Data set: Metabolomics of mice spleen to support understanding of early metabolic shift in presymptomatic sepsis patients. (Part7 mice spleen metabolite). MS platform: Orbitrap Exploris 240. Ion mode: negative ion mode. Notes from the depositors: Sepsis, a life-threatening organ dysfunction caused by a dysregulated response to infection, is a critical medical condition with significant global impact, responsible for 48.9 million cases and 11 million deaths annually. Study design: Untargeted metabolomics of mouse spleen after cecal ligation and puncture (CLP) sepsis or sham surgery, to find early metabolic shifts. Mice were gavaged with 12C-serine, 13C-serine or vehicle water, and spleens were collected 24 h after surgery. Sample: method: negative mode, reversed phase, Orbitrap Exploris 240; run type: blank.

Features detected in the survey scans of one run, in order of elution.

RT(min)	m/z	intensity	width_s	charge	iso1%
8.95	173.876	3.2e4	9	-	-
8.95	343.893	2.9e4	8	-	-
8.95	141.868	2.8e4	6	-	-
8.95	214.880	2.7e4	12	-	-
8.96	396.146	8.3e4	11	-	-
8.96	593.074	5.9e4	6	-	-
8.96	624.707	4.2e4	30	-	-
8.96	184.890	3.7e4	5	-	-
8.96	305.910	3.3e4	9	-	-
8.96	320.833	3.3e4	9	-	-
8.96	611.718	2.9e4	15	-	-
8.96	132.923	2.9e4	9	-	-
8.96	180.919	2.9e4	4	-	-
8.96	539.825	2.8e4	5	-	-
8.96	518.831	2.5e4	5	-	-
8.96	318.872	2.1e4	8	-	-
8.97	661.062	6.5e4	9	-	-
8.98	210.867	6.7e4	12	-	-
8.98	172.894	4.6e4	8	-	-
8.98	266.896	4.5e4	45	-	-
8.98	474.781	4.2e4	78	-	-
8.98	256.867	3.8e4	17	-	-
8.98	100.905	3.1e4	7	-	-
8.98	667.704	3.1e4	9	-	-
8.98	237.959	3.0e4	3	-	-
8.98	468.815	2.9e4	4	-	-
8.98	236.920	2.8e4	4	-	-
8.98	148.939	2.7e4	7	-	-
9.00	293.179	5.0e4	15	-	-
9.00	121.923	4.9e4	22	-	-
9.00	204.018	4.8e4	22	-	-
9.00	530.792	3.6e4	5	-	-
9.00	515.823	3.6e4	11	-	-
9.00	218.952	3.5e4	7	-	-
9.00	251.938	3.0e4	12	-	-
9.00	233.890	2.9e4	11	-	-
9.01	87.925	4.0e4	12	-	-
9.01	89.941	3.6e4	9	-	-
9.01	323.169	3.4e4	7	-	-
9.01	223.951	3.3e4	13	-	-
9.01	290.890	3.0e4	7	-	-
9.01	538.826	2.9e4	4	-	-
9.01	306.908	2.8e4	36	-	-
9.01	394.818	2.7e4	7	-	-
9.02	102.933	7.0e4	3	-	-
9.02	358.841	4.3e4	11	-	-
9.02	744.784	3.8e4	5	-	-
9.02	410.812	3.6e4	12	-	-
9.02	654.806	3.5e4	13	-	-
9.02	672.780	3.3e4	9	-	-
9.02	390.872	3.1e4	11	-	-
9.03	463.890	4.1e4	8	-	-
9.03	75.009	2.9e4	12	-	-
9.03	128.871	2.6e4	4	-	-
9.04	308.864	5.1e4	28	-	-
9.04	576.862	3.8e4	13	-	-
9.04	573.789	3.7e4	20	-	-
9.04	202.929	3.6e4	12	-	-
9.04	678.795	3.0e4	5	-	-
9.04	588.820	2.3e4	5	-	-
9.05	400.069	7.7e4	3	-	-
9.05	431.107	7.3e4	3	-	-
9.05	410.098	6.2e4	3	-	-
9.05	305.870	3.8e4	9	-	-
9.05	489.825	3.8e4	28	-	-
9.05	285.207	3.6e4	3	-	-
9.05	256.921	3.3e4	4	-	-
9.05	188.888	3.1e4	13	-	-
9.05	602.765	2.9e4	13	-	-
9.06	489.175	5.8e4	3	-	-
9.06	438.178	4.6e4	3	-	-
9.06	407.879	2.8e4	4	-	-
9.06	679.705	2.7e4	7	-	-
9.07	434.137	7.2e4	4	-	-
9.07	383.220	7.1e4	3	-	-
9.07	550.126	5.9e4	4	-	-
9.07	480.140	4.9e4	5	-	-
9.07	490.169	4.7e4	5	-	-
9.07	484.135	4.0e4	3	-	-
9.07	498.105	3.8e4	5	-	-
9.07	340.203	3.1e4	5	-	-
9.07	327.906	3.0e4	7	-	-
9.07	398.887	2.9e4	4	-	-
9.08	455.188	6.2e4	9	-	-
9.08	738.022	6.1e4	4	-	-
9.08	444.166	5.8e4	4	-	-
9.08	476.103	5.6e4	3	-	-
9.08	508.135	5.4e4	5	-	-
9.08	510.083	5.1e4	5	-	-
9.08	508.086	4.7e4	4	-	-
9.08	582.136	4.2e4	4	-	-
9.08	505.244	3.0e4	3	-	-
9.08	517.780	2.9e4	16	-	-
9.09	302.874	3.8e4	28	-	-
9.11	312.836	5.6e4	9	-	-
9.11	86.947	4.4e4	9	-	-
9.11	165.894	3.8e4	23	-	-
9.11	330.899	3.5e4	11	-	-
9.11	271.874	3.4e4	10	-	-
9.11	221.842	3.3e4	26	-	-
9.11	203.074	2.9e4	9	-	-
9.11	388.889	2.4e4	7	-	-
9.11	365.884	2.2e4	4	-	-
9.12	480.811	4.9e4	32	-	-
9.12	342.854	4.3e4	81	-	-
9.12	147.942	3.6e4	29	-	-
9.12	214.926	3.5e4	12	-	-
9.12	669.750	3.4e4	9	-	-
9.12	538.801	2.9e4	18	-	-
9.13	209.919	4.5e4	9	-	-
9.13	793.691	4.4e4	9	-	-
9.14	522.193	5.3e4	3	-	-
9.14	134.988	3.3e4	18	-	-
9.15	219.951	9.2e4	24	-	-
9.15	250.884	4.6e4	42	-	-
9.15	325.907	3.7e4	18	-	-
9.15	507.876	3.7e4	19	-	-
9.15	617.767	3.6e4	6	-	-
9.15	477.779	3.4e4	4	-	-
9.15	530.793	3.3e4	6	-	-
9.15	407.879	3.1e4	5	-	-
9.16	451.808	3.8e4	25	-	-
9.16	149.004	3.7e4	23	-	-
9.16	274.960	3.4e4	20	-	-
9.16	468.817	3.3e4	7	-	-
9.16	204.974	2.5e4	5	-	-
9.16	641.777	2.3e4	6	-	-
9.16	744.784	2.3e4	6	-	-
9.17	406.122	5.8e4	6	-	-
9.17	271.228	4.2e4	13	-	-
9.17	251.914	3.2e4	3	-	-
9.17	100.953	3.1e4	11	-	-
9.17	488.779	2.8e4	11	-	-
9.18	557.202	9.0e4	4	-	-
9.18	201.867	5.2e4	34	-	-
9.18	635.145	4.6e4	4	-	-
9.18	114.949	4.1e4	10	-	-
9.18	309.857	4.0e4	37	-	-
9.18	131.944	3.9e4	18	-	-
9.18	690.750	3.4e4	18	-	-
9.18	215.862	2.8e4	11	-	-
9.18	339.859	2.7e4	6	-	-
9.19	416.151	6.7e4	6	-	-
9.19	384.935	5.7e4	66	-	-
9.19	567.157	5.2e4	3	-	-
9.19	402.867	4.9e4	99	-	-
9.19	598.854	4.2e4	35	-	-
9.19	188.888	3.9e4	5	-	-
9.19	199.894	3.4e4	4	-	-
9.19	102.957	3.3e4	9	-	-
9.19	348.839	3.3e4	20	-	-
9.19	179.903	2.8e4	7	-	-
9.19	180.919	2.8e4	10	-	-
9.19	262.858	2.7e4	4	-	-
9.20	160.893	5.2e4	24	-	-
9.20	327.831	4.7e4	51	-	-
9.20	186.934	3.9e4	32	-	-
9.20	544.818	3.5e4	22	-	-
9.20	146.884	3.5e4	3	-	-
9.20	182.902	3.0e4	5	-	-
9.22	402.851	3.4e4	5	-	-
9.22	611.717	3.3e4	9	-	-
9.22	309.174	3.0e4	8	-	-
9.22	336.846	2.7e4	12	-	-
9.23	343.893	3.4e4	8	-	-
9.23	256.867	3.2e4	5	-	-
9.23	539.825	3.1e4	16	-	-
9.24	134.988	3.1e4	6	-	-
9.24	403.850	2.4e4	6	-	-
9.25	257.920	5.2e4	43	-	-
9.25	228.897	2.8e4	13	-	-
9.26	431.107	9.4e4	3	-	-
9.26	510.133	9.2e4	5	-	-
9.26	520.162	8.1e4	4	-	-
9.26	434.049	7.8e4	3	-	-
9.26	402.065	7.4e4	3	-	-
9.26	423.075	6.7e4	3	-	-
9.26	436.046	6.6e4	3	-	-
9.26	470.074	6.4e4	4	-	-
9.26	476.088	5.9e4	3	-	-
9.26	701.960	5.2e4	3	-	-
9.26	396.077	5.1e4	3	-	-
9.26	486.117	4.9e4	3	-	-
9.26	472.072	4.0e4	3	-	-
9.26	263.866	3.7e4	30	-	-
9.26	355.850	3.4e4	7	-	-
9.26	748.723	3.0e4	7	-	-
9.26	392.894	3.0e4	7	-	-
9.26	389.176	2.9e4	3	-	-
9.26	126.905	2.6e4	4	-	-
9.26	330.827	2.4e4	10	-	-
9.26	138.899	2.4e4	5	-	-
9.27	461.178	4.9e4	3	-	-
9.27	297.925	4.6e4	53	-	-
9.27	357.922	4.4e4	11	-	-
9.27	187.098	3.6e4	17	-	-
9.27	260.902	2.8e4	5	-	-
9.28	669.749	3.6e4	14	-	-
9.28	515.823	3.5e4	7	-	-
9.28	518.831	3.2e4	12	-	-
9.28	452.108	3.2e4	3	-	-
9.28	156.895	3.1e4	18	-	-
9.28	617.767	3.0e4	9	-	-
9.28	407.879	3.0e4	5	-	-
9.29	538.826	4.5e4	14	-	-
9.29	176.949	2.8e4	7	-	-
9.29	385.163	2.4e4	9	-	-
9.30	250.145	7.3e4	3	-	-
9.30	260.917	5.2e4	50	-	-
9.30	458.862	4.3e4	33	-	-
9.30	463.891	3.7e4	15	-	-
9.30	214.926	3.3e4	5	-	-
9.30	233.890	2.8e4	11	-	-
9.30	130.940	2.6e4	9	-	-
9.31	371.291	7.8e4	3	-	-
9.31	187.889	3.5e4	27	-	-
9.31	119.033	3.3e4	7	-	-
9.32	172.894	4.3e4	47	-	-
9.32	654.805	4.1e4	20	-	-
9.32	324.908	2.7e4	16	-	-
9.32	129.933	2.5e4	5	-	-
9.32	522.776	2.2e4	6	-	-
9.32	105.017	2.1e4	6	-	-
9.34	214.880	3.6e4	22	-	-
9.34	483.791	3.6e4	7	-	-
9.34	678.795	3.1e4	11	-	-
9.35	212.921	5.6e4	35	-	-
9.35	312.837	4.6e4	5	-	-
9.35	165.894	4.4e4	6	-	-
9.35	672.780	4.0e4	20	-	-
9.35	186.853	3.4e4	10	-	-
9.35	202.929	3.2e4	5	-	-
9.35	223.951	3.0e4	5	-	-
9.35	143.914	2.9e4	11	-	-
9.35	102.957	2.9e4	7	-	-
9.35	550.799	2.8e4	3	-	-
9.35	142.929	2.8e4	18	-	-
9.35	173.876	2.6e4	5	-	-
9.35	494.192	2.5e4	3	-	-
9.35	582.881	2.4e4	5	-	-
9.36	102.934	7.9e4	24	-	-
9.36	203.844	2.2e4	3	-	-
9.37	690.750	5.3e4	18	-	-
9.37	358.841	4.9e4	57	-	-
9.37	519.778	3.6e4	20	-	-
9.37	221.842	3.4e4	11	-	-
9.37	520.911	2.9e4	3	-	-
9.37	318.872	2.4e4	8	-	-
9.37	321.872	2.4e4	3	-	-
9.38	466.797	2.7e4	14	-	-
9.39	206.855	5.0e4	44	-	-
9.39	224.908	3.7e4	12	-	-
9.39	766.696	3.6e4	7	-	-
9.39	130.984	3.2e4	20	-	-
9.39	418.847	2.6e4	7	-	-
9.40	216.883	6.7e4	73	-	-
9.40	573.789	4.6e4	14	-	-
9.40	292.883	3.4e4	14	-	-
9.40	344.864	2.8e4	10	-	-
9.40	557.813	2.7e4	6	-	-
9.40	324.846	2.5e4	12	-	-
9.40	451.808	2.4e4	7	-	-
9.41	361.166	8.5e4	3	-	-
9.41	492.195	6.4e4	11	-	-
9.41	738.767	5.1e4	71	-	-
9.41	155.897	4.6e4	42	-	-
9.41	184.890	3.8e4	7	-	-
9.41	468.817	3.7e4	5	-	-
9.41	306.859	2.6e4	10	-	-
9.41	464.879	2.5e4	9	-	-
9.42	378.157	5.7e4	3	-	-
9.42	256.867	4.8e4	50	-	-
9.42	199.887	4.5e4	64	-	-
9.42	429.154	4.4e4	3	-	-
9.42	502.223	4.2e4	4	-	-
9.42	178.904	4.1e4	15	-	-
9.42	464.164	3.4e4	7	-	-
9.43	482.166	6.8e4	9	-	-
9.43	607.090	6.7e4	6	-	-
9.43	529.147	5.8e4	8	-	-
9.43	223.951	4.6e4	22	-	-
9.43	131.944	4.3e4	29	-	-
9.43	484.163	4.1e4	13	-	-
9.43	191.946	3.5e4	11	-	-
9.43	617.045	3.2e4	3	-	-
9.43	186.113	3.0e4	9	-	-
9.43	753.020	2.9e4	4	-	-
9.43	527.809	2.5e4	5	-	-
9.43	561.865	2.5e4	4	-	-
9.44	675.078	6.3e4	5	-	-
9.44	251.938	5.2e4	13	-	-
9.44	309.174	3.1e4	5	-	-
9.44	204.897	2.9e4	20	-	-
9.44	147.935	2.5e4	12	-	-
9.46	231.871	4.3e4	143	-	-
9.46	305.870	3.4e4	9	-	-
9.46	182.902	3.2e4	8	-	-
9.46	236.920	2.8e4	22	-	-
9.46	257.906	2.4e4	5	-	-
9.47	191.932	5.0e4	43	-	-
9.47	372.900	3.2e4	12	-	-
9.47	330.827	2.7e4	10	-	-
9.47	166.994	2.7e4	4	-	-
9.48	114.949	4.1e4	24	-	-
9.48	507.876	3.7e4	16	-	-
9.48	201.867	3.0e4	7	-	-
9.49	102.933	6.7e4	5	-	-
9.49	512.118	2.8e4	6	-	-
9.49	455.786	2.3e4	5	-	-
9.50	251.915	3.6e4	18	-	-
9.50	204.974	2.7e4	4	-	-
9.50	128.871	2.5e4	5	-	-
9.50	246.908	2.4e4	6	-	-
9.50	86.947	2.4e4	5	-	-
9.51	83.931	5.9e4	53	-	-
9.51	165.894	4.3e4	3	-	-
9.52	228.897	3.4e4	5	-	-
9.52	539.825	2.9e4	8	-	-
9.53	582.881	4.1e4	16	-	-
9.53	159.887	3.7e4	30	-	-
9.53	218.867	3.6e4	7	-	-
9.53	159.008	3.5e4	31	-	-
9.53	89.941	3.4e4	5	-	-
9.53	766.694	3.0e4	3	-	-
9.53	256.921	3.0e4	7	-	-
9.54	219.951	9.3e4	5	-	-
9.54	321.872	3.6e4	5	-	-
9.54	672.779	3.4e4	7	-	-
9.54	790.695	2.7e4	5	-	-
9.55	288.936	3.9e4	30	-	-
9.55	318.798	3.9e4	16	-	-
9.55	517.779	3.7e4	45	-	-
9.55	477.778	3.0e4	11	-	-
9.57	157.863	3.9e4	47	-	-
9.57	174.865	3.2e4	7	-	-
9.57	156.895	2.7e4	4	-	-
9.57	320.834	2.7e4	8	-	-
9.58	224.909	5.7e4	7	-	-
9.58	666.060	5.5e4	9	-	-
9.58	594.838	3.5e4	13	-	-
9.58	130.984	3.3e4	13	-	-
9.58	119.033	2.4e4	9	-	-
9.59	181.907	3.4e4	28	-	-
9.59	100.953	3.2e4	15	-	-
9.59	538.801	3.1e4	13	-	-
9.59	330.899	2.9e4	7	-	-
9.60	327.191	4.1e4	3	-	-
9.60	422.230	3.5e4	6	-	-
9.60	579.813	2.3e4	8	-	-
9.61	241.914	9.0e4	7	-	-
9.61	515.823	5.8e4	33	-	-
9.61	174.952	4.7e4	195	-	-
9.61	259.872	3.9e4	3	-	-
9.61	222.841	3.7e4	14	-	-
9.61	165.894	3.6e4	8	-	-
9.61	131.935	3.3e4	5	-	-
9.61	602.765	2.9e4	20	-	-
9.61	388.889	2.5e4	9	-	-
9.62	308.864	4.4e4	24	-	-
9.62	278.890	4.4e4	36	-	-
9.62	202.929	3.6e4	11	-	-
9.62	203.074	3.4e4	7	-	-
9.62	290.890	3.0e4	6	-	-
9.62	480.793	2.9e4	5	-	-
9.62	597.789	2.5e4	5	-	-
9.63	511.828	6.8e4	68	-	-
9.63	175.961	5.3e4	7	-	-
9.63	263.866	4.3e4	36	-	-
9.63	176.949	3.6e4	22	-	-
9.63	149.004	3.3e4	22	-	-
9.63	624.707	3.2e4	7	-	-
9.63	347.841	2.6e4	9	-	-
9.63	483.791	2.5e4	11	-	-
9.64	102.934	8.7e4	11	-	-
9.64	679.706	3.4e4	13	-	-
9.64	538.826	3.3e4	19	-	-
9.64	451.808	3.1e4	11	-	-
9.65	209.919	4.9e4	5	-	-
9.65	302.874	3.8e4	28	-	-
9.65	128.871	3.4e4	7	-	-
9.65	519.778	3.2e4	9	-	-
9.66	87.925	4.2e4	53	-	-
9.66	147.939	3.7e4	93	-	-
9.66	248.922	3.6e4	19	-	-
9.66	112.988	3.6e4	5	-	-
9.66	182.902	3.6e4	30	-	-
9.66	500.785	3.5e4	5	-	-
9.66	463.891	3.4e4	3	-	-
9.66	230.905	2.3e4	7	-	-
9.66	102.957	2.3e4	7	-	-
9.67	672.780	4.1e4	58	-	-
9.67	238.858	3.5e4	62	-	-
9.67	369.877	2.5e4	8	-	-
9.67	75.009	2.5e4	5	-	-
9.67	493.819	2.2e4	4	-	-
9.69	793.691	4.1e4	36	-	-
9.69	687.756	3.3e4	7	-	-
9.69	616.767	2.7e4	3	-	-
9.69	472.812	2.2e4	5	-	-
9.70	690.750	3.5e4	9	-	-
